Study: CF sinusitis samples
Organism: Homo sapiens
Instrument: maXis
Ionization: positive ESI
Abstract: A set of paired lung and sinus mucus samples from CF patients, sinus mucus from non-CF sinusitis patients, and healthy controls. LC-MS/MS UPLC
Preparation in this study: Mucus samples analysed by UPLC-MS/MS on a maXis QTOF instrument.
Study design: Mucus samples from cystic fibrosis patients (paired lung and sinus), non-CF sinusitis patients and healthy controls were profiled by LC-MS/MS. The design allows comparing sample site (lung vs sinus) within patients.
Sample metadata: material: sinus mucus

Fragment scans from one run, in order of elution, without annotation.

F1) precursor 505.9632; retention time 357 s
Mass | Height
----- | -----
131.072 | 100
133.086 | 47
144.079 | 91
155.097 | 54
166.094 | 90
188.109 | 59
195.768 | 61
199.103 | 49
210.119 | 54
221.142 | 59
285.158 | 64
306.159 | 61
350.686 | 48
352.871 | 65
370.884 | 61
381.854 | 54
388.898 | 67
390.348 | 50
392.861 | 50
404.896 | 54
407.390 | 58
409.861 | 52
429.871 | 62
449.250 | 55
463.839 | 54
464.251 | 43
489.257 | 46
489.596 | 50

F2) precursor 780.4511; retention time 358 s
Mass | Height
----- | -----
133.089 | 27
157.086 | 22
177.121 | 38
185.170 | 43
189.112 | 25
234.143 | 39
244.154 | 37
279.240 | 30
307.225 | 23
309.192 | 29
418.899 | 40
465.749 | 43
542.311 | 27
564.417 | 50
595.068 | 27
604.704 | 31
620.174 | 54
653.763 | 33
663.678 | 27
666.701 | 32
677.261 | 41
686.726 | 24
688.218 | 37
690.726 | 36
743.082 | 25
778.020 | 29
778.458 | 35
780.452 | 100

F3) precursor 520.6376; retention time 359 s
Mass | Height
----- | -----
122.066 | 39
124.079 | 40
132.074 | 31
133.086 | 100
144.078 | 29
166.093 | 68
193.115 | 33
194.936 | 35
195.056 | 48
232.132 | 29
254.138 | 36
265.172 | 32
285.164 | 30
299.038 | 38
366.899 | 31
395.484 | 34
407.009 | 30
407.154 | 33
416.828 | 47
424.469 | 31
428.873 | 29
436.244 | 38
451.497 | 34
462.801 | 41
493.241 | 36
498.502 | 30
499.283 | 36
507.505 | 35

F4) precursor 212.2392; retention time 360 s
Mass | Height
----- | -----
98.097 | 59
106.964 | 71
116.934 | 91
122.949 | 59
124.974 | 64
125.989 | 84
130.938 | 57
131.001 | 56
138.139 | 51
140.960 | 65
142.985 | 91
143.984 | 83
151.968 | 49
154.075 | 56
155.924 | 81
159.966 | 89
169.075 | 32
173.941 | 100
174.977 | 75
184.945 | 36
191.940 | 79
194.913 | 68
195.070 | 61
196.948 | 33
200.951 | 92

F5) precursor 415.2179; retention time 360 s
Mass | Height
----- | -----
103.052 | 12
107.086 | 13
111.047 | 19
117.072 | 12
119.087 | 100
119.116 | 14
120.090 | 15
129.057 | 25
135.085 | 30
147.043 | 12
212.017 | 15
252.076 | 11
269.905 | 19
271.886 | 11
282.847 | 15
283.155 | 12
294.895 | 14
295.096 | 12
302.894 | 14
304.903 | 11
309.192 | 12
320.820 | 11
325.934 | 16
351.193 | 11
351.880 | 16
365.140 | 12
370.889 | 12
413.260 | 15

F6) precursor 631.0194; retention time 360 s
Mass | Height
----- | -----
133.084 | 100
146.089 | 42
149.009 | 48
166.090 | 54
187.027 | 50
188.101 | 59
210.115 | 37
221.125 | 43
233.139 | 54
283.165 | 41
385.198 | 28
402.201 | 55
408.242 | 41
445.856 | 48
446.798 | 30
480.911 | 53
505.474 | 39
515.795 | 30
526.275 | 37
529.787 | 47
540.246 | 33
542.093 | 32
542.872 | 40
544.324 | 40
548.292 | 43
558.743 | 44
601.122 | 32
627.866 | 40

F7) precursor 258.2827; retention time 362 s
Mass | Height
----- | -----
101.950 | 27
102.927 | 26
115.007 | 24
115.974 | 22
116.936 | 27
133.974 | 21
142.981 | 25
154.942 | 43
155.060 | 25
158.928 | 21
158.970 | 22
161.014 | 25
176.988 | 24
178.935 | 23
198.924 | 49
200.929 | 71
201.948 | 25
204.922 | 30
209.950 | 35
216.930 | 35
218.936 | 64
219.940 | 35
234.946 | 43
235.956 | 35
236.951 | 100
240.280 | 24
249.957 | 27
252.956 | 62

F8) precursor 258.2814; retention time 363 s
Mass | Height
----- | -----
96.932 | 54
97.065 | 47
124.977 | 61
139.034 | 51
154.939 | 48
167.081 | 47
170.925 | 46
174.990 | 59
176.949 | 49
186.926 | 46
194.908 | 45
199.914 | 50
200.927 | 59
201.945 | 63
204.922 | 47
206.933 | 52
214.919 | 48
216.938 | 98
218.936 | 100
221.928 | 75
223.847 | 45
232.932 | 61
234.948 | 46
236.949 | 70
243.101 | 52
252.955 | 51
253.212 | 56
254.964 | 46

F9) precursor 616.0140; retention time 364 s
Mass | Height
----- | -----
102.063 | 41
133.087 | 40
144.075 | 45
177.113 | 44
178.118 | 35
183.069 | 53
186.119 | 37
188.103 | 100
191.773 | 52
199.129 | 56
210.111 | 42
210.122 | 38
221.143 | 38
254.147 | 51
278.958 | 33
449.233 | 44
458.348 | 51
463.299 | 35
464.834 | 47
500.778 | 43
508.764 | 34
510.255 | 40
521.806 | 35
525.280 | 37
543.294 | 43
561.413 | 44
613.368 | 42
616.018 | 46

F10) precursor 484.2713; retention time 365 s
Mass | Height
----- | -----
113.067 | 51
133.093 | 47
134.088 | 47
144.078 | 40
150.978 | 42
155.068 | 42
166.091 | 53
175.082 | 38
177.112 | 77
189.043 | 34
235.803 | 52
254.140 | 37
282.191 | 35
335.106 | 37
349.930 | 42
361.199 | 38
370.878 | 52
377.689 | 34
402.896 | 57
418.178 | 35
419.710 | 43
430.357 | 45
432.341 | 34
439.888 | 46
453.821 | 42
456.845 | 51
481.932 | 38
484.274 | 100

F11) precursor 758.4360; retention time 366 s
Mass | Height
----- | -----
177.113 | 52
178.121 | 50
184.077 | 55
300.999 | 38
311.197 | 37
349.182 | 47
378.242 | 50
384.734 | 39
397.247 | 33
430.753 | 52
435.230 | 32
486.869 | 46
556.285 | 49
617.668 | 39
618.792 | 43
620.798 | 33
638.345 | 39
642.208 | 35
644.020 | 33
667.703 | 36
668.727 | 44
672.407 | 34
675.196 | 34
676.718 | 33
678.795 | 56
694.692 | 52
698.715 | 33
758.430 | 100

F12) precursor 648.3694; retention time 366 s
Mass | Height
----- | -----
124.086 | 25
133.087 | 24
135.004 | 46
142.087 | 28
144.078 | 30
166.094 | 30
177.115 | 42
188.106 | 18
199.129 | 30
325.155 | 28
391.170 | 24
394.986 | 20
486.106 | 19
489.794 | 20
500.796 | 19
543.280 | 36
559.792 | 21
562.621 | 18
565.770 | 22
566.068 | 34
583.353 | 23
586.303 | 19
597.225 | 32
601.337 | 21
628.024 | 21
639.266 | 24
646.720 | 21
648.376 | 100

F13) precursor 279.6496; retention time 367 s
Mass | Height
----- | -----
84.958 | 44
101.958 | 43
104.108 | 75
114.930 | 53
115.959 | 38
125.006 | 43
139.033 | 45
150.041 | 39
152.956 | 55
153.005 | 36
170.944 | 43
178.007 | 43
184.075 | 100
193.954 | 37
195.904 | 47
196.925 | 41
198.972 | 38
210.966 | 70
218.940 | 36
221.084 | 49
221.925 | 39
222.029 | 38
230.938 | 78
238.128 | 39
239.925 | 47
241.956 | 36
250.105 | 39
252.923 | 39

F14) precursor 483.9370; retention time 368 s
Mass | Height
----- | -----
102.068 | 18
122.066 | 20
124.082 | 17
133.088 | 25
134.092 | 17
166.091 | 17
167.107 | 17
188.103 | 17
232.135 | 28
237.140 | 26
250.810 | 26
277.139 | 23
287.151 | 18
290.167 | 19
307.166 | 20
310.916 | 17
320.168 | 19
350.876 | 18
396.867 | 18
398.863 | 19
400.845 | 19
407.849 | 18
430.823 | 17
460.216 | 18
465.156 | 18
470.256 | 20
476.887 | 17
483.936 | 100

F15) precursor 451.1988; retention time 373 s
Mass | Height
----- | -----
124.988 | 42
133.089 | 42
137.138 | 42
155.016 | 57
178.969 | 35
196.086 | 37
257.163 | 35
257.253 | 37
302.887 | 35
304.898 | 35
313.276 | 100
342.369 | 41
349.885 | 38
351.163 | 36
354.883 | 35
359.248 | 36
369.149 | 44
370.028 | 44
370.878 | 57
371.150 | 39
372.843 | 35
387.167 | 46
388.169 | 40
397.208 | 57
405.169 | 70
416.227 | 35
423.481 | 41
424.182 | 45

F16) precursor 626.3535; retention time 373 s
Mass | Height
----- | -----
133.087 | 52
135.011 | 36
165.091 | 34
177.113 | 26
190.118 | 32
191.768 | 40
210.119 | 34
221.117 | 39
221.143 | 29
254.153 | 34
290.940 | 31
298.680 | 36
338.884 | 47
343.995 | 32
353.225 | 29
357.152 | 39
405.717 | 31
487.111 | 29
527.769 | 28
536.782 | 28
546.886 | 33
564.790 | 31
586.838 | 29
589.739 | 29
601.435 | 30
606.095 | 29
623.857 | 27
626.354 | 100

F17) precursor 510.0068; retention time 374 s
Mass | Height
----- | -----
102.067 | 47
124.077 | 46
133.087 | 97
144.080 | 100
153.081 | 50
155.100 | 50
166.092 | 41
254.143 | 52
261.126 | 38
265.142 | 53
265.172 | 36
271.116 | 38
283.175 | 38
295.093 | 36
301.148 | 39
303.105 | 36
332.383 | 54
337.281 | 40
375.201 | 47
396.843 | 42
402.844 | 36
420.824 | 38
439.492 | 43
446.861 | 35
447.918 | 36
449.220 | 47
463.218 | 38
504.848 | 43

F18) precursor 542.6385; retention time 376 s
Mass | Height
----- | -----
123.042 | 34
144.079 | 76
155.102 | 33
166.094 | 65
188.106 | 38
191.772 | 44
199.117 | 34
232.126 | 39
361.184 | 34
424.473 | 35
426.883 | 37
436.256 | 38
438.241 | 35
442.472 | 41
451.505 | 33
456.825 | 35
461.002 | 33
465.852 | 37
472.810 | 41
480.485 | 66
489.497 | 35
498.503 | 100
499.005 | 81
500.498 | 34
507.517 | 59
510.997 | 37
528.634 | 37
542.640 | 43

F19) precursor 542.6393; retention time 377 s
Mass | Height
----- | -----
133.087 | 36
144.077 | 25
166.091 | 46
177.113 | 25
188.102 | 57
199.090 | 25
210.117 | 26
276.159 | 22
285.154 | 24
386.478 | 25
393.374 | 21
399.154 | 20
410.469 | 23
426.012 | 22
427.830 | 21
428.859 | 26
442.480 | 21
451.992 | 26
467.244 | 25
480.497 | 26
489.997 | 22
498.500 | 47
499.510 | 21
502.499 | 21
507.505 | 21
508.010 | 23
508.494 | 20
542.638 | 100

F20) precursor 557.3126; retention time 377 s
Mass | Height
----- | -----
102.068 | 40
124.079 | 29
133.085 | 64
144.077 | 42
150.126 | 25
155.105 | 60
166.091 | 65
177.117 | 27
178.124 | 43
188.109 | 32
199.104 | 24
210.116 | 34
464.839 | 31
478.318 | 27
479.250 | 26
486.356 | 28
490.406 | 35
490.574 | 33
517.777 | 27
518.493 | 38
518.606 | 32
519.939 | 31
520.239 | 32
520.320 | 37
528.291 | 30
540.288 | 37
549.248 | 36
557.312 | 100

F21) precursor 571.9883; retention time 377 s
Mass | Height
----- | -----
122.062 | 40
124.088 | 42
133.085 | 42
144.080 | 87
146.095 | 45
149.024 | 50
150.026 | 34
166.090 | 100
168.104 | 41
188.105 | 86
192.096 | 40
210.116 | 96
221.128 | 38
277.159 | 34
349.201 | 33
418.899 | 36
431.237 | 38
464.302 | 55
480.222 | 38
491.906 | 36
492.052 | 33
496.294 | 34
502.539 | 32
509.900 | 42
511.294 | 33
528.972 | 34
531.470 | 32
567.295 | 41

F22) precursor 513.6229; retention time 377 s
Mass | Height
----- | -----
144.078 | 100
166.093 | 46
177.113 | 62
177.156 | 48
188.098 | 45
210.118 | 52
235.791 | 49
265.159 | 43
295.137 | 48
331.897 | 38
354.865 | 43
362.862 | 40
367.868 | 45
378.901 | 42
380.211 | 52
405.196 | 45
420.232 | 44
430.852 | 38
437.150 | 38
441.844 | 46
458.825 | 43
469.937 | 52
473.902 | 43
494.062 | 37
505.045 | 48
511.263 | 40
511.299 | 39
513.620 | 58

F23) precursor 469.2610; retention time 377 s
Mass | Height
----- | -----
102.069 | 48
124.079 | 56
133.085 | 56
149.036 | 47
166.090 | 100
233.063 | 58
261.126 | 54
292.252 | 90
311.015 | 53
315.311 | 43
321.123 | 50
351.880 | 50
363.878 | 42
368.880 | 46
369.863 | 48
371.902 | 42
373.346 | 54
380.875 | 47
391.213 | 50
395.227 | 45
399.042 | 49
400.877 | 53
408.906 | 64
421.837 | 45
425.162 | 44
445.861 | 52
463.214 | 44
467.288 | 49

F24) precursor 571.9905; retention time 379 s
Mass | Height
----- | -----
102.071 | 21
104.108 | 33
124.082 | 50
133.092 | 20
144.079 | 23
166.091 | 26
177.115 | 70
188.101 | 24
191.189 | 27
210.114 | 22
221.116 | 50
232.135 | 26
243.145 | 24
253.136 | 26
271.027 | 21
279.826 | 27
372.209 | 21
392.865 | 27
454.878 | 26
464.071 | 21
468.820 | 21
475.844 | 20
488.817 | 22
528.991 | 25
569.337 | 29
569.986 | 23
570.316 | 24
571.993 | 100

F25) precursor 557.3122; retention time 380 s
Mass | Height
----- | -----
124.082 | 65
133.084 | 91
133.099 | 61
149.092 | 73
166.089 | 94
168.106 | 57
177.111 | 58
188.105 | 59
190.112 | 55
199.121 | 62
221.146 | 63
235.803 | 65
245.138 | 75
401.958 | 62
435.288 | 58
452.834 | 58
467.993 | 57
475.226 | 66
480.492 | 61
508.005 | 59
517.926 | 78
518.512 | 72
519.002 | 61
523.794 | 58
540.792 | 58
555.261 | 56
555.300 | 60
557.310 | 100

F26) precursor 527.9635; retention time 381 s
Mass | Height
----- | -----
98.982 | 40
99.043 | 43
121.065 | 45
122.068 | 41
124.080 | 100
144.073 | 41
155.009 | 42
155.100 | 43
166.087 | 57
175.093 | 39
177.116 | 39
188.110 | 43
189.772 | 76
210.117 | 54
266.258 | 38
288.924 | 50
310.131 | 42
339.287 | 42
391.210 | 41
396.875 | 49
404.063 | 59
418.850 | 45
422.859 | 39
437.288 | 39
444.823 | 43
479.202 | 40
483.844 | 39
512.262 | 53

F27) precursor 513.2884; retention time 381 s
Mass | Height
----- | -----
133.085 | 100
166.092 | 64
177.110 | 44
210.117 | 58
221.136 | 54
232.129 | 70
235.803 | 66
237.116 | 51
243.129 | 44
254.150 | 49
300.902 | 51
349.193 | 41
351.361 | 66
359.329 | 44
384.859 | 56
393.863 | 41
401.902 | 44
404.904 | 43
408.842 | 43
412.835 | 58
417.836 | 57
438.875 | 47
450.816 | 44
454.912 | 41
457.790 | 51
474.582 | 49
476.244 | 59
511.294 | 41

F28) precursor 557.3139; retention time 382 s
Mass | Height
----- | -----
124.077 | 57
133.087 | 90
144.079 | 100
166.089 | 40
168.109 | 38
178.121 | 39
188.103 | 56
214.117 | 41
221.137 | 43
375.215 | 61
421.195 | 50
454.856 | 37
459.823 | 34
463.861 | 38
464.826 | 36
470.845 | 55
476.852 | 39
478.322 | 53
485.886 | 44
486.110 | 45
492.842 | 34
503.186 | 69
505.148 | 42
513.624 | 38
518.524 | 52
519.021 | 89
519.599 | 45
555.286 | 36

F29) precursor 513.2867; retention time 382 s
Mass | Height
----- | -----
122.064 | 30
124.079 | 44
131.074 | 38
133.086 | 57
144.075 | 30
146.096 | 42
166.092 | 39
177.108 | 42
184.075 | 34
342.314 | 30
349.175 | 32
374.852 | 33
391.296 | 30
415.951 | 37
418.011 | 43
423.842 | 60
424.473 | 41
426.846 | 31
438.287 | 32
444.970 | 32
461.836 | 37
467.270 | 36
469.257 | 36
475.988 | 39
479.023 | 33
481.854 | 43
511.600 | 33
513.291 | 100

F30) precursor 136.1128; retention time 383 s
Mass | Height
----- | -----
97.961 | 60
106.068 | 46
120.084 | 38
120.945 | 53
121.090 | 100
134.102 | 34
136.114 | 85
